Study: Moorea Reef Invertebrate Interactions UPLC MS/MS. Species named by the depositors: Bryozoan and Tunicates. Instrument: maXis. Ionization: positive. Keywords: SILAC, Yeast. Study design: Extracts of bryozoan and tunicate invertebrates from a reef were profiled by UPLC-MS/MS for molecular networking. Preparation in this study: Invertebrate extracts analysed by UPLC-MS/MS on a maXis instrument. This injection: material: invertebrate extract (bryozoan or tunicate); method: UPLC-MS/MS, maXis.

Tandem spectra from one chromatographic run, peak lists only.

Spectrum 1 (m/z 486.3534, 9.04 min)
pico 122.0974 intens. 15.3 / pico 151.1145 intens. 11.9 / pico 161.0098 intens. 13.8 / pico 219.1002 intens. 13.3 / pico 251.8793 intens. 13.0 / pico 262.1043 intens. 11.3 / pico 269.1808 intens. 15.0 / pico 283.2684 intens. 14.1 / pico 285.6972 intens. 11.6 / pico 294.9898 intens. 14.4 / pico 374.2287 intens. 60.4 / pico 375.2242 intens. 15.5 / pico 450.7329 intens. 12.1 / pico 486.3556 intens. 100.0

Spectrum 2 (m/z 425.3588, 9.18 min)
pico 111.1148 intens. 16.6 / pico 123.1194 intens. 17.3 / pico 153.1041 intens. 11.8 / pico 155.0149 intens. 15.6 / pico 169.0012 intens. 20.4 / pico 184.0257 intens. 12.8 / pico 184.0743 intens. 15.2 / pico 218.9122 intens. 14.9 / pico 220.9267 intens. 14.5 / pico 240.9341 intens. 19.4 / pico 316.1930 intens. 15.9 / pico 331.2073 intens. 14.2 / pico 361.1898 intens. 17.3 / pico 425.3582 intens. 100.0

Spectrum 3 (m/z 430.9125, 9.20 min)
pico 90.9749 intens. 39.1 / pico 133.0993 intens. 33.6 / pico 158.9637 intens. 100.0 / pico 184.8954 intens. 30.5 / pico 184.9820 intens. 30.5 / pico 226.9480 intens. 41.4 / pico 253.1754 intens. 33.6 / pico 281.1470 intens. 47.7 / pico 311.3004 intens. 58.6 / pico 313.2184 intens. 30.5 / pico 347.1809 intens. 34.4 / pico 365.1102 intens. 30.5 / pico 414.3236 intens. 29.7 / pico 415.2674 intens. 34.4

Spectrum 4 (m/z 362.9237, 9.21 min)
pico 122.0953 intens. 20.0 / pico 158.9635 intens. 89.4 / pico 159.9744 intens. 20.0 / pico 187.1552 intens. 22.5 / pico 226.9499 intens. 100.0 / pico 297.2353 intens. 22.5 / pico 300.8814 intens. 25.6 / pico 303.2249 intens. 16.2 / pico 322.3017 intens. 24.4 / pico 360.3222 intens. 18.8 / pico 361.1797 intens. 20.6 / pico 361.2370 intens. 20.0 / pico 361.2747 intens. 22.5 / pico 361.3158 intens. 25.6

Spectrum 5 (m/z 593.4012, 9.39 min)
pico 173.0771 intens. 16.9 / pico 195.0681 intens. 26.8 / pico 211.0588 intens. 22.3 / pico 213.0737 intens. 58.6 / pico 283.2616 intens. 64.5 / pico 336.3266 intens. 39.4 / pico 421.2466 intens. 15.8 / pico 479.2612 intens. 32.1 / pico 531.3605 intens. 30.7 / pico 533.3721 intens. 19.4 / pico 533.4958 intens. 31.3 / pico 534.3783 intens. 22.3 / pico 591.3840 intens. 100.0 / pico 593.3975 intens. 83.4

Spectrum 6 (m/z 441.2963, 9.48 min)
pico 117.0562 intens. 38.8 / pico 161.0830 intens. 38.8 / pico 171.0080 intens. 31.9 / pico 184.0767 intens. 34.5 / pico 189.0673 intens. 37.9 / pico 238.0681 intens. 37.9 / pico 248.1651 intens. 33.6 / pico 255.1141 intens. 42.2 / pico 290.2064 intens. 37.9 / pico 315.1606 intens. 33.6 / pico 372.1669 intens. 31.9 / pico 377.2491 intens. 41.4 / pico 438.2373 intens. 32.8 / pico 441.2971 intens. 100.0

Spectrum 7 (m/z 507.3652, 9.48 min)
pico 135.0036 intens. 41.2 / pico 158.9695 intens. 46.2 / pico 191.1790 intens. 32.8 / pico 226.2559 intens. 37.8 / pico 242.2817 intens. 39.5 / pico 258.2801 intens. 44.5 / pico 333.1644 intens. 29.4 / pico 395.2527 intens. 34.4 / pico 441.2878 intens. 100.0 / pico 442.2909 intens. 35.3 / pico 472.2537 intens. 43.7 / pico 504.4362 intens. 41.2 / pico 505.3523 intens. 37.0 / pico 507.3602 intens. 81.5

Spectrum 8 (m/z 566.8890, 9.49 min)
pico 153.1236 intens. 11.3 / pico 156.9223 intens. 15.3 / pico 158.9621 intens. 18.7 / pico 192.1455 intens. 12.8 / pico 226.9497 intens. 100.0 / pico 226.9985 intens. 11.6 / pico 227.1004 intens. 12.6 / pico 255.2365 intens. 16.5 / pico 263.0906 intens. 15.3 / pico 283.2751 intens. 12.1 / pico 284.2943 intens. 18.0 / pico 309.2812 intens. 11.8 / pico 312.3352 intens. 12.3 / pico 564.3669 intens. 10.8

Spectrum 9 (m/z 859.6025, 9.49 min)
pico 184.0749 intens. 7.3 / pico 415.1761 intens. 5.4 / pico 420.8874 intens. 5.4 / pico 437.2261 intens. 5.4 / pico 441.2960 intens. 100.0 / pico 442.3017 intens. 28.3 / pico 443.2991 intens. 15.2 / pico 456.2902 intens. 6.1 / pico 605.3979 intens. 13.7 / pico 731.4978 intens. 8.1 / pico 786.5319 intens. 7.1 / pico 787.5394 intens. 7.9 / pico 790.5728 intens. 8.4 / pico 791.4930 intens. 5.3

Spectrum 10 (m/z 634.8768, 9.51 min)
pico 130.1238 intens. 31.0 / pico 137.0589 intens. 39.4 / pico 226.9494 intens. 50.7 / pico 226.9751 intens. 46.5 / pico 277.1689 intens. 34.5 / pico 294.9330 intens. 69.7 / pico 362.9261 intens. 100.0 / pico 363.9251 intens. 33.1 / pico 430.9113 intens. 73.2 / pico 498.8766 intens. 31.0 / pico 579.3738 intens. 51.4 / pico 597.9055 intens. 31.7 / pico 598.4066 intens. 37.3 / pico 632.5242 intens. 32.4

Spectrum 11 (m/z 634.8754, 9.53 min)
pico 72.9507 intens. 32.7 / pico 195.0983 intens. 32.1 / pico 213.1298 intens. 48.7 / pico 226.9512 intens. 100.0 / pico 227.1754 intens. 30.8 / pico 265.1821 intens. 32.7 / pico 284.2630 intens. 31.4 / pico 300.2639 intens. 30.8 / pico 311.2992 intens. 39.7 / pico 352.2989 intens. 42.3 / pico 362.9214 intens. 30.8 / pico 398.3708 intens. 30.8 / pico 521.3182 intens. 30.8 / pico 524.3790 intens. 30.8

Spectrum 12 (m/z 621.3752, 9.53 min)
pico 158.9651 intens. 67.1 / pico 197.1347 intens. 65.9 / pico 199.1392 intens. 62.2 / pico 212.1756 intens. 62.2 / pico 274.1837 intens. 67.1 / pico 311.2906 intens. 100.0 / pico 338.3470 intens. 67.1 / pico 340.3583 intens. 85.4 / pico 341.3550 intens. 62.2 / pico 426.3362 intens. 64.6 / pico 535.3762 intens. 62.2 / pico 618.4400 intens. 63.4 / pico 619.1233 intens. 73.2 / pico 621.3735 intens. 81.7

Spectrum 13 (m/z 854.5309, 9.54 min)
pico 184.0706 intens. 100.0 / pico 207.9926 intens. 26.3 / pico 294.9421 intens. 28.4 / pico 430.9606 intens. 27.9 / pico 435.3609 intens. 29.5 / pico 441.2969 intens. 97.9 / pico 467.8940 intens. 33.2 / pico 782.5628 intens. 32.6 / pico 783.5078 intens. 56.8 / pico 783.5521 intens. 29.0 / pico 784.5024 intens. 26.8 / pico 786.5299 intens. 86.9 / pico 787.5242 intens. 41.6 / pico 852.5965 intens. 31.1

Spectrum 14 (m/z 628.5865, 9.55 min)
pico 102.0914 intens. 23.3 / pico 211.1513 intens. 28.2 / pico 225.0759 intens. 35.0 / pico 300.2888 intens. 24.2 / pico 311.2993 intens. 24.2 / pico 312.3230 intens. 31.8 / pico 340.3542 intens. 30.9 / pico 432.2500 intens. 25.1 / pico 435.4109 intens. 21.1 / pico 589.4397 intens. 22.0 / pico 625.6326 intens. 56.1 / pico 626.4716 intens. 36.3 / pico 626.6295 intens. 26.0 / pico 628.5894 intens. 100.0

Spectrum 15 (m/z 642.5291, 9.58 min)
pico 104.9834 intens. 62.3 / pico 158.9634 intens. 61.2 / pico 172.1208 intens. 63.5 / pico 175.1058 intens. 68.2 / pico 311.2836 intens. 56.5 / pico 312.3303 intens. 68.2 / pico 329.2291 intens. 60.0 / pico 340.3568 intens. 60.0 / pico 349.2372 intens. 56.5 / pico 356.2600 intens. 60.0 / pico 403.3649 intens. 62.3 / pico 514.7771 intens. 75.3 / pico 580.3870 intens. 65.9 / pico 642.5253 intens. 100.0

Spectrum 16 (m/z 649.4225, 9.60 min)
pico 119.0930 intens. 17.5 / pico 128.1171 intens. 14.9 / pico 175.9490 intens. 15.9 / pico 186.1281 intens. 16.8 / pico 226.9494 intens. 21.3 / pico 263.1619 intens. 19.7 / pico 417.2316 intens. 15.2 / pico 489.4244 intens. 18.7 / pico 550.4287 intens. 15.6 / pico 589.3981 intens. 31.7 / pico 590.3937 intens. 18.1 / pico 647.4498 intens. 100.0 / pico 647.5577 intens. 26.7 / pico 649.4199 intens. 76.2

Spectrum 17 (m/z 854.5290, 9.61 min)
pico 184.0757 intens. 100.0 / pico 244.9922 intens. 27.6 / pico 447.9026 intens. 34.6 / pico 523.8513 intens. 26.2 / pico 727.4669 intens. 48.1 / pico 783.4971 intens. 66.8 / pico 783.5554 intens. 26.6 / pico 784.5302 intens. 37.4 / pico 786.5469 intens. 52.3 / pico 787.5356 intens. 66.8 / pico 788.5526 intens. 26.6 / pico 790.5839 intens. 29.4 / pico 852.5567 intens. 26.6 / pico 852.6011 intens. 26.6

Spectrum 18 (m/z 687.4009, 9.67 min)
pico 122.0974 intens. 32.0 / pico 144.0761 intens. 35.5 / pico 177.8163 intens. 29.0 / pico 184.0718 intens. 60.4 / pico 278.1599 intens. 32.0 / pico 309.1490 intens. 29.6 / pico 364.2248 intens. 30.8 / pico 473.8498 intens. 31.4 / pico 547.4594 intens. 29.0 / pico 609.4283 intens. 29.6 / pico 627.3749 intens. 59.8 / pico 628.3672 intens. 32.5 / pico 684.4096 intens. 33.1 / pico 687.3969 intens. 100.0

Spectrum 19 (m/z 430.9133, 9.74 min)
pico 90.9760 intens. 27.6 / pico 158.9624 intens. 100.0 / pico 190.1299 intens. 33.5 / pico 203.0512 intens. 25.9 / pico 226.9518 intens. 19.4 / pico 289.2415 intens. 21.2 / pico 293.1617 intens. 19.4 / pico 311.3026 intens. 20.0 / pico 312.2953 intens. 43.5 / pico 357.1650 intens. 20.6 / pico 388.2571 intens. 20.0 / pico 389.3003 intens. 18.8 / pico 392.2886 intens. 15.3 / pico 429.3127 intens. 41.8

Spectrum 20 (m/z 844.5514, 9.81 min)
pico 184.0747 intens. 21.0 / pico 207.9927 intens. 11.1 / pico 568.5828 intens. 11.7 / pico 582.9003 intens. 11.3 / pico 774.5468 intens. 11.5 / pico 776.5605 intens. 100.0 / pico 777.5737 intens. 56.0 / pico 778.5662 intens. 32.5 / pico 782.4899 intens. 16.3 / pico 782.5407 intens. 11.9 / pico 788.5642 intens. 11.7 / pico 799.2064 intens. 10.3 / pico 841.6332 intens. 13.4 / pico 842.5550 intens. 16.9

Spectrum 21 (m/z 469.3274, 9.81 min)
pico 116.0539 intens. 46.7 / pico 128.9536 intens. 43.5 / pico 158.9621 intens. 48.9 / pico 171.0031 intens. 47.8 / pico 172.1167 intens. 100.0 / pico 179.1105 intens. 50.0 / pico 193.0842 intens. 44.6 / pico 197.9741 intens. 57.6 / pico 200.1454 intens. 42.4 / pico 262.9424 intens. 50.0 / pico 335.1571 intens. 48.9 / pico 409.2662 intens. 45.7 / pico 467.2362 intens. 46.7 / pico 467.3609 intens. 44.6

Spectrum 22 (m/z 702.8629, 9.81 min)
pico 80.9064 intens. 14.7 / pico 104.1069 intens. 16.7 / pico 184.0724 intens. 76.7 / pico 226.9516 intens. 100.0 / pico 294.9352 intens. 20.3 / pico 323.2598 intens. 14.7 / pico 337.2815 intens. 17.8 / pico 340.2917 intens. 15.6 / pico 341.2950 intens. 15.3 / pico 362.9284 intens. 33.6 / pico 363.2958 intens. 17.2 / pico 430.9172 intens. 30.6 / pico 561.5359 intens. 20.6 / pico 700.6436 intens. 16.7

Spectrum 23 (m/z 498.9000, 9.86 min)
pico 143.8329 intens. 15.0 / pico 158.9621 intens. 75.2 / pico 159.9744 intens. 18.7 / pico 168.0690 intens. 15.0 / pico 195.1403 intens. 17.1 / pico 198.1218 intens. 15.9 / pico 226.9506 intens. 100.0 / pico 228.9537 intens. 15.9 / pico 235.1465 intens. 16.3 / pico 255.1223 intens. 17.5 / pico 432.3493 intens. 14.2 / pico 450.5054 intens. 19.1 / pico 468.3676 intens. 17.1 / pico 496.3259 intens. 18.7

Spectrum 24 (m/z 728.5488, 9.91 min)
pico 131.0794 intens. 39.3 / pico 164.0086 intens. 27.2 / pico 171.7922 intens. 24.5 / pico 184.0725 intens. 53.6 / pico 395.3245 intens. 62.5 / pico 396.3271 intens. 32.2 / pico 413.3390 intens. 36.2 / pico 521.4003 intens. 25.0 / pico 532.5243 intens. 28.1 / pico 565.3770 intens. 23.2 / pico 589.4446 intens. 27.2 / pico 590.5389 intens. 34.4 / pico 725.6061 intens. 27.7 / pico 728.5521 intens. 100.0

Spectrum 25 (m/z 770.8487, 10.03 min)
pico 117.0648 intens. 24.8 / pico 163.8260 intens. 22.3 / pico 184.0748 intens. 91.6 / pico 185.0770 intens. 24.0 / pico 226.9505 intens. 100.0 / pico 261.8275 intens. 29.0 / pico 362.9189 intens. 92.9 / pico 401.2381 intens. 33.6 / pico 430.9094 intens. 49.2 / pico 436.1954 intens. 26.5 / pico 482.3521 intens. 22.7 / pico 563.5306 intens. 40.7 / pico 709.4777 intens. 27.7 / pico 768.5587 intens. 22.7

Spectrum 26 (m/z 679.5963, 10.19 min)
pico 115.0871 intens. 100.0 / pico 185.1283 intens. 45.6 / pico 224.1163 intens. 37.5 / pico 227.9588 intens. 33.1 / pico 336.9269 intens. 33.1 / pico 360.8777 intens. 51.5 / pico 379.3356 intens. 72.1 / pico 379.3752 intens. 33.8 / pico 380.3272 intens. 36.8 / pico 475.2155 intens. 37.5 / pico 504.4102 intens. 47.1 / pico 668.4063 intens. 33.8 / pico 677.5338 intens. 43.4 / pico 679.5984 intens. 77.9

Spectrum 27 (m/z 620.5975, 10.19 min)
pico 53.9635 intens. 23.8 / pico 100.1256 intens. 26.2 / pico 144.0764 intens. 23.3 / pico 147.0809 intens. 22.3 / pico 216.9245 intens. 26.2 / pico 226.9526 intens. 21.4 / pico 255.2178 intens. 21.9 / pico 263.1588 intens. 21.4 / pico 270.9824 intens. 22.8 / pico 336.3249 intens. 57.8 / pico 340.3553 intens. 37.9 / pico 349.2225 intens. 30.1 / pico 380.3582 intens. 21.9 / pico 620.5959 intens. 100.0

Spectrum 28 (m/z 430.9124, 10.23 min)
pico 107.0681 intens. 27.6 / pico 158.9623 intens. 100.0 / pico 160.9820 intens. 28.1 / pico 184.8898 intens. 24.0 / pico 209.0781 intens. 17.2 / pico 226.9518 intens. 68.8 / pico 251.1253 intens. 22.4 / pico 311.2978 intens. 20.8 / pico 311.3516 intens. 21.9 / pico 312.2929 intens. 31.8 / pico 347.1508 intens. 18.2 / pico 366.1023 intens. 20.3 / pico 415.3358 intens. 17.2 / pico 429.3152 intens. 40.1

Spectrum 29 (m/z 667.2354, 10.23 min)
pico 117.0905 intens. 44.4 / pico 158.9679 intens. 42.2 / pico 198.0711 intens. 34.1 / pico 215.1379 intens. 33.3 / pico 269.1028 intens. 35.5 / pico 319.2165 intens. 34.8 / pico 338.3577 intens. 34.8 / pico 430.9189 intens. 34.1 / pico 600.4868 intens. 80.8 / pico 602.4905 intens. 34.1 / pico 604.4400 intens. 44.4 / pico 648.7743 intens. 37.0 / pico 664.6282 intens. 66.7 / pico 665.5728 intens. 100.0

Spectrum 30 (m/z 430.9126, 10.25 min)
pico 95.0546 intens. 14.6 / pico 158.9636 intens. 100.0 / pico 164.1366 intens. 14.9 / pico 165.0910 intens. 14.2 / pico 226.9554 intens. 21.4 / pico 246.0733 intens. 12.3 / pico 275.1559 intens. 13.9 / pico 311.2876 intens. 23.6 / pico 312.3050 intens. 11.7 / pico 366.3079 intens. 12.0 / pico 415.1818 intens. 13.6 / pico 429.2691 intens. 12.3 / pico 429.3102 intens. 15.5 / pico 429.3762 intens. 11.7

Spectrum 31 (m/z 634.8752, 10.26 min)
pico 79.0177 intens. 5.8 / pico 158.9626 intens. 16.5 / pico 207.1070 intens. 6.8 / pico 211.2089 intens. 5.4 / pico 216.0549 intens. 6.2 / pico 225.0761 intens. 6.5 / pico 226.9496 intens. 100.0 / pico 227.9481 intens. 9.5 / pico 294.9378 intens. 9.9 / pico 322.2121 intens. 5.6 / pico 362.9221 intens. 7.8 / pico 391.2924 intens. 6.9 / pico 462.7965 intens. 6.4 / pico 505.8710 intens. 5.7

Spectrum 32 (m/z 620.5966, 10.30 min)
pico 107.1216 intens. 8.9 / pico 151.1122 intens. 13.0 / pico 226.9523 intens. 13.6 / pico 252.8682 intens. 9.3 / pico 267.3239 intens. 9.7 / pico 280.2536 intens. 9.1 / pico 287.2187 intens. 11.6 / pico 311.2951 intens. 26.7 / pico 336.3239 intens. 41.7 / pico 337.3326 intens. 20.9 / pico 340.3546 intens. 12.4 / pico 513.4730 intens. 10.3 / pico 617.5568 intens. 10.1 / pico 620.5966 intens. 100.0

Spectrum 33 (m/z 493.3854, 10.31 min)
pico 177.1777 intens. 11.2 / pico 223.1224 intens. 11.4 / pico 242.7710 intens. 10.3 / pico 269.1350 intens. 14.7 / pico 363.2043 intens. 12.7 / pico 368.9239 intens. 10.3 / pico 381.2580 intens. 100.0 / pico 381.9261 intens. 12.1 / pico 382.2653 intens. 24.5 / pico 402.3503 intens. 10.3 / pico 418.1130 intens. 15.2 / pico 455.3686 intens. 10.3 / pico 491.3249 intens. 18.5 / pico 493.3848 intens. 55.1

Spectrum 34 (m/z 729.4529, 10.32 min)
pico 158.9636 intens. 11.7 / pico 184.0733 intens. 12.1 / pico 191.1761 intens. 8.8 / pico 226.9460 intens. 10.7 / pico 259.1021 intens. 8.2 / pico 378.2695 intens. 8.2 / pico 659.4967 intens. 8.5 / pico 661.4629 intens. 100.0 / pico 662.4667 intens. 53.0 / pico 663.4763 intens. 8.4 / pico 666.5526 intens. 9.9 / pico 683.5071 intens. 15.1 / pico 684.4927 intens. 9.1 / pico 685.4343 intens. 13.4

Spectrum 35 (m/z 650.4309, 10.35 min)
pico 133.1016 intens. 24.5 / pico 158.9671 intens. 25.3 / pico 186.1395 intens. 25.3 / pico 195.1226 intens. 24.5 / pico 226.9491 intens. 81.2 / pico 262.1044 intens. 26.2 / pico 264.1180 intens. 100.0 / pico 277.2022 intens. 24.0 / pico 278.1899 intens. 26.6 / pico 305.2206 intens. 28.8 / pico 357.2533 intens. 32.3 / pico 371.3043 intens. 29.7 / pico 632.9598 intens. 26.2 / pico 647.4440 intens. 46.7

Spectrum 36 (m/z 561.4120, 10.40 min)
pico 158.9649 intens. 19.4 / pico 226.9507 intens. 27.9 / pico 242.9296 intens. 21.7 / pico 337.1632 intens. 36.8 / pico 374.1886 intens. 20.2 / pico 408.3699 intens. 19.4 / pico 418.2807 intens. 20.9 / pico 449.2794 intens. 28.3 / pico 450.2885 intens. 24.4 / pico 501.3862 intens. 26.0 / pico 558.4951 intens. 36.4 / pico 559.4266 intens. 26.0 / pico 559.5021 intens. 30.2 / pico 561.4105 intens. 100.0

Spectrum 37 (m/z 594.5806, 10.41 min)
pico 142.9446 intens. 4.8 / pico 159.1153 intens. 4.3 / pico 209.0786 intens. 4.5 / pico 213.0459 intens. 4.8 / pico 236.0412 intens. 4.5 / pico 237.1119 intens. 4.5 / pico 283.2634 intens. 27.6 / pico 284.2655 intens. 10.1 / pico 293.1860 intens. 5.2 / pico 309.2840 intens. 5.1 / pico 338.3398 intens. 44.7 / pico 339.3438 intens. 11.8 / pico 356.3391 intens. 4.7 / pico 594.5815 intens. 100.0

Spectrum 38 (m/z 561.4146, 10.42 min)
pico 158.9723 intens. 21.7 / pico 251.0943 intens. 19.6 / pico 258.2677 intens. 22.5 / pico 337.1506 intens. 21.3 / pico 354.2021 intens. 20.0 / pico 405.2327 intens. 23.3 / pico 425.8153 intens. 22.1 / pico 449.1901 intens. 19.6 / pico 449.2841 intens. 37.1 / pico 450.2963 intens. 26.7 / pico 558.4921 intens. 37.5 / pico 558.7476 intens. 20.0 / pico 559.5109 intens. 28.3 / pico 561.4116 intens. 100.0

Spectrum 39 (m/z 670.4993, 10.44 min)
pico 158.9661 intens. 10.0 / pico 226.9495 intens. 10.6 / pico 236.1633 intens. 5.4 / pico 413.1828 intens. 5.8 / pico 427.3761 intens. 5.8 / pico 438.2003 intens. 6.1 / pico 447.9298 intens. 5.4 / pico 558.3755 intens. 11.3 / pico 629.3807 intens. 13.6 / pico 630.3733 intens. 9.1 / pico 631.3925 intens. 8.7 / pico 668.6304 intens. 6.7 / pico 668.6660 intens. 7.1 / pico 670.5015 intens. 100.0

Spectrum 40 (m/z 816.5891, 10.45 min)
pico 146.9843 intens. 42.1 / pico 157.0970 intens. 43.0 / pico 184.0661 intens. 43.0 / pico 226.9480 intens. 62.0 / pico 263.2619 intens. 43.0 / pico 268.9626 intens. 61.1 / pico 294.9355 intens. 42.1 / pico 445.2734 intens. 41.3 / pico 638.8787 intens. 51.2 / pico 745.5140 intens. 47.1 / pico 757.5303 intens. 82.7 / pico 758.5231 intens. 43.8 / pico 813.6066 intens. 61.1 / pico 816.5837 intens. 100.0

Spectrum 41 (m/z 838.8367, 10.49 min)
pico 158.9635 intens. 15.0 / pico 184.0724 intens. 34.7 / pico 226.9506 intens. 86.4 / pico 289.1435 intens. 15.0 / pico 362.9215 intens. 78.9 / pico 362.9738 intens. 17.0 / pico 366.7654 intens. 18.7 / pico 385.1833 intens. 15.0 / pico 405.2806 intens. 15.3 / pico 430.9126 intens. 100.0 / pico 498.8987 intens. 23.1 / pico 551.3810 intens. 18.0 / pico 561.4493 intens. 16.0 / pico 566.8850 intens. 24.1

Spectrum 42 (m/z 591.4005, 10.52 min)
pico 127.1599 intens. 21.7 / pico 149.1360 intens. 21.7 / pico 183.1123 intens. 22.5 / pico 246.1550 intens. 22.5 / pico 273.0623 intens. 22.5 / pico 283.2663 intens. 58.3 / pico 331.1967 intens. 26.7 / pico 334.2078 intens. 21.3 / pico 338.3388 intens. 100.0 / pico 338.3699 intens. 35.0 / pico 339.3461 intens. 22.9 / pico 399.1977 intens. 23.3 / pico 588.3110 intens. 22.1 / pico 589.4422 intens. 33.3

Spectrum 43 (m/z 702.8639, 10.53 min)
pico 184.0749 intens. 15.4 / pico 226.9500 intens. 100.0 / pico 227.9529 intens. 12.4 / pico 294.9362 intens. 19.5 / pico 323.2614 intens. 9.0 / pico 328.7544 intens. 9.2 / pico 362.9264 intens. 32.7 / pico 363.9237 intens. 11.5 / pico 375.2245 intens. 9.4 / pico 406.2867 intens. 9.4 / pico 430.9079 intens. 9.9 / pico 500.3626 intens. 8.9 / pico 565.5688 intens. 9.6 / pico 700.5474 intens. 9.2

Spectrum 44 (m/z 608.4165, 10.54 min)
pico 109.1030 intens. 13.3 / pico 149.0899 intens. 12.7 / pico 195.0545 intens. 12.7 / pico 197.1267 intens. 13.0 / pico 250.2506 intens. 13.0 / pico 267.0710 intens. 14.7 / pico 270.2431 intens. 13.6 / pico 270.9789 intens. 29.2 / pico 283.2603 intens. 42.8 / pico 284.2923 intens. 13.0 / pico 297.2186 intens. 12.5 / pico 474.0761 intens. 15.6 / pico 606.4323 intens. 16.4 / pico 608.4169 intens. 100.0

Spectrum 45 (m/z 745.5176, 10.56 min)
pico 138.1395 intens. 49.6 / pico 164.0071 intens. 59.8 / pico 184.0734 intens. 100.0 / pico 226.9511 intens. 42.3 / pico 252.1704 intens. 44.5 / pico 338.9772 intens. 46.0 / pico 386.2423 intens. 40.1 / pico 391.2068 intens. 42.3 / pico 452.1752 intens. 40.9 / pico 563.5493 intens. 51.8 / pico 603.4860 intens. 46.7 / pico 701.4467 intens. 52.5 / pico 702.4661 intens. 49.6 / pico 742.5469 intens. 48.2

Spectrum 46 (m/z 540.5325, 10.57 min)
pico 174.9297 intens. 17.2 / pico 200.9541 intens. 20.1 / pico 255.2307 intens. 16.6 / pico 256.2625 intens. 27.1 / pico 274.2501 intens. 16.2 / pico 283.2591 intens. 15.5 / pico 285.3081 intens. 15.8 / pico 311.2947 intens. 39.1 / pico 312.3012 intens. 17.6 / pico 312.3268 intens. 15.8 / pico 463.2728 intens. 15.5 / pico 537.3165 intens. 16.6 / pico 537.6301 intens. 17.2 / pico 540.5335 intens. 100.0

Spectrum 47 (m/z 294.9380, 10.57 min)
pico 62.9296 intens. 36.4 / pico 110.9682 intens. 37.9 / pico 154.1520 intens. 20.5 / pico 158.9642 intens. 100.0 / pico 176.9717 intens. 32.6 / pico 181.0779 intens. 20.5 / pico 205.1088 intens. 24.2 / pico 205.1601 intens. 27.3 / pico 207.1105 intens. 32.6 / pico 226.9541 intens. 39.4 / pico 293.1244 intens. 24.2 / pico 293.1521 intens. 34.8 / pico 293.1778 intens. 32.6 / pico 293.2816 intens. 34.1

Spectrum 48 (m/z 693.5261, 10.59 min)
pico 110.1025 intens. 25.5 / pico 135.0085 intens. 23.5 / pico 184.0739 intens. 100.0 / pico 251.2488 intens. 27.5 / pico 325.1865 intens. 22.5 / pico 335.1938 intens. 24.5 / pico 405.3369 intens. 23.0 / pico 422.8859 intens. 22.0 / pico 438.0383 intens. 25.5 / pico 575.4338 intens. 25.5 / pico 690.5101 intens. 29.0 / pico 690.8679 intens. 23.5 / pico 691.5316 intens. 22.5 / pico 693.5251 intens. 91.0

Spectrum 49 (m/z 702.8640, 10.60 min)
pico 131.0787 intens. 24.6 / pico 139.1135 intens. 24.2 / pico 184.0662 intens. 40.8 / pico 226.9515 intens. 100.0 / pico 327.2930 intens. 21.7 / pico 362.9271 intens. 40.4 / pico 563.5485 intens. 22.1 / pico 646.3698 intens. 23.3 / pico 699.4996 intens. 21.3 / pico 699.5504 intens. 27.5 / pico 700.5241 intens. 27.1 / pico 700.5438 intens. 20.8 / pico 700.5627 intens. 44.2 / pico 700.6290 intens. 28.3

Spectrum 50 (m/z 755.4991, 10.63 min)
pico 158.9648 intens. 26.4 / pico 184.0745 intens. 18.1 / pico 226.9511 intens. 11.2 / pico 236.2399 intens. 10.2 / pico 249.7913 intens. 10.8 / pico 297.1739 intens. 11.0 / pico 376.7130 intens. 10.4 / pico 381.1490 intens. 10.2 / pico 549.0626 intens. 9.8 / pico 619.5259 intens. 100.0 / pico 620.5329 intens. 39.3 / pico 621.5273 intens. 18.3 / pico 621.5601 intens. 16.0 / pico 752.6495 intens. 10.8

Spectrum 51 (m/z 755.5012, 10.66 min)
pico 158.9638 intens. 12.7 / pico 164.0019 intens. 11.6 / pico 184.0709 intens. 19.7 / pico 185.0768 intens. 12.7 / pico 276.2528 intens. 11.6 / pico 277.1726 intens. 12.5 / pico 362.9261 intens. 16.0 / pico 392.2851 intens. 14.8 / pico 456.3078 intens. 13.4 / pico 619.3484 intens. 12.5 / pico 619.5276 intens. 100.0 / pico 620.4847 intens. 12.3 / pico 620.5282 intens. 54.0 / pico 621.5356 intens. 18.5

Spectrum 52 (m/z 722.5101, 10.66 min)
pico 97.0625 intens. 23.9 / pico 121.0974 intens. 37.6 / pico 132.9663 intens. 25.7 / pico 162.1376 intens. 22.6 / pico 173.0772 intens. 38.9 / pico 226.9514 intens. 67.7 / pico 243.9380 intens. 36.3 / pico 265.1403 intens. 30.1 / pico 311.9347 intens. 25.2 / pico 359.2574 intens. 100.0 / pico 364.2641 intens. 29.2 / pico 557.4880 intens. 23.4 / pico 581.5040 intens. 31.4 / pico 720.5329 intens. 53.5

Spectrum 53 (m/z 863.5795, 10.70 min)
pico 134.9967 intens. 36.4 / pico 226.9551 intens. 47.1 / pico 265.1460 intens. 32.9 / pico 306.1061 intens. 36.4 / pico 307.0702 intens. 37.9 / pico 307.0765 intens. 31.4 / pico 351.1237 intens. 35.0 / pico 362.1514 intens. 35.0 / pico 434.2160 intens. 34.3 / pico 573.0352 intens. 32.9 / pico 592.8000 intens. 32.2 / pico 860.6110 intens. 35.7 / pico 861.5645 intens. 34.3 / pico 863.5773 intens. 100.0

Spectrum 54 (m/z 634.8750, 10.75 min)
pico 47.9203 intens. 8.9 / pico 158.9630 intens. 18.7 / pico 181.0911 intens. 9.4 / pico 211.0618 intens. 8.4 / pico 226.9502 intens. 100.0 / pico 250.1528 intens. 9.2 / pico 291.1597 intens. 8.0 / pico 294.9344 intens. 8.0 / pico 297.1189 intens. 8.0 / pico 312.3286 intens. 8.4 / pico 362.9291 intens. 13.3 / pico 366.9064 intens. 9.2 / pico 631.4871 intens. 13.3 / pico 631.5721 intens. 8.6

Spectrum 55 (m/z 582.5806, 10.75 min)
pico 111.1169 intens. 11.1 / pico 158.9648 intens. 13.5 / pico 222.0308 intens. 11.7 / pico 226.9575 intens. 12.6 / pico 230.2588 intens. 11.1 / pico 242.2170 intens. 15.5 / pico 283.2586 intens. 28.8 / pico 311.2953 intens. 100.0 / pico 312.3142 intens. 18.2 / pico 313.3297 intens. 14.6 / pico 483.0781 intens. 11.7 / pico 567.4174 intens. 13.7 / pico 580.5200 intens. 14.6 / pico 582.5813 intens. 70.1

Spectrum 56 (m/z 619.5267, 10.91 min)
pico 104.9590 intens. 17.5 / pico 311.2923 intens. 27.6 / pico 312.3257 intens. 56.8 / pico 334.1384 intens. 17.9 / pico 338.3390 intens. 56.1 / pico 340.3661 intens. 17.9 / pico 363.9748 intens. 16.7 / pico 469.1989 intens. 16.3 / pico 557.4504 intens. 19.5 / pico 567.6021 intens. 17.5 / pico 575.4239 intens. 21.4 / pico 617.3552 intens. 16.3 / pico 617.4749 intens. 33.1 / pico 619.5261 intens. 100.0

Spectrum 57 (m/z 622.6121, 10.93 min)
pico 226.9485 intens. 22.1 / pico 311.2965 intens. 59.7 / pico 313.3380 intens. 13.8 / pico 314.3494 intens. 12.9 / pico 338.3415 intens. 32.0 / pico 352.8866 intens. 12.0 / pico 619.3846 intens. 21.7 / pico 619.4247 intens. 12.4 / pico 619.5347 intens. 17.1 / pico 619.5801 intens. 18.7 / pico 620.4189 intens. 21.0 / pico 620.5203 intens. 13.6 / pico 620.6057 intens. 31.6 / pico 622.6097 intens. 100.0

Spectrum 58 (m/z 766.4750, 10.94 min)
pico 158.9616 intens. 10.9 / pico 164.1063 intens. 10.9 / pico 168.0819 intens. 12.0 / pico 184.0715 intens. 92.7 / pico 226.9531 intens. 92.0 / pico 294.9344 intens. 21.8 / pico 356.9060 intens. 12.5 / pico 362.9279 intens. 31.7 / pico 424.8880 intens. 21.5 / pico 430.9109 intens. 39.9 / pico 697.3022 intens. 12.2 / pico 705.4852 intens. 15.0 / pico 764.5490 intens. 15.0 / pico 766.4721 intens. 100.0

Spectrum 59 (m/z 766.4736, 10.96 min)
pico 129.0552 intens. 11.8 / pico 158.9627 intens. 11.2 / pico 167.9787 intens. 11.0 / pico 184.0724 intens. 100.0 / pico 184.8926 intens. 11.4 / pico 207.9954 intens. 17.8 / pico 218.9178 intens. 12.0 / pico 226.9493 intens. 51.9 / pico 362.9245 intens. 35.9 / pico 387.2936 intens. 11.0 / pico 430.9113 intens. 32.1 / pico 498.8954 intens. 11.6 / pico 764.5411 intens. 10.1 / pico 766.4730 intens. 51.1

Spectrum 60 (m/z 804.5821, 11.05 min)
pico 107.0723 intens. 16.7 / pico 158.9656 intens. 34.3 / pico 226.9509 intens. 100.0 / pico 328.7756 intens. 17.7 / pico 362.9255 intens. 24.7 / pico 430.9248 intens. 16.3 / pico 437.2848 intens. 17.7 / pico 465.2179 intens. 18.7 / pico 725.5076 intens. 19.0 / pico 743.4991 intens. 27.3 / pico 745.4957 intens. 29.0 / pico 746.5391 intens. 19.3 / pico 760.4299 intens. 17.3 / pico 804.5775 intens. 40.0
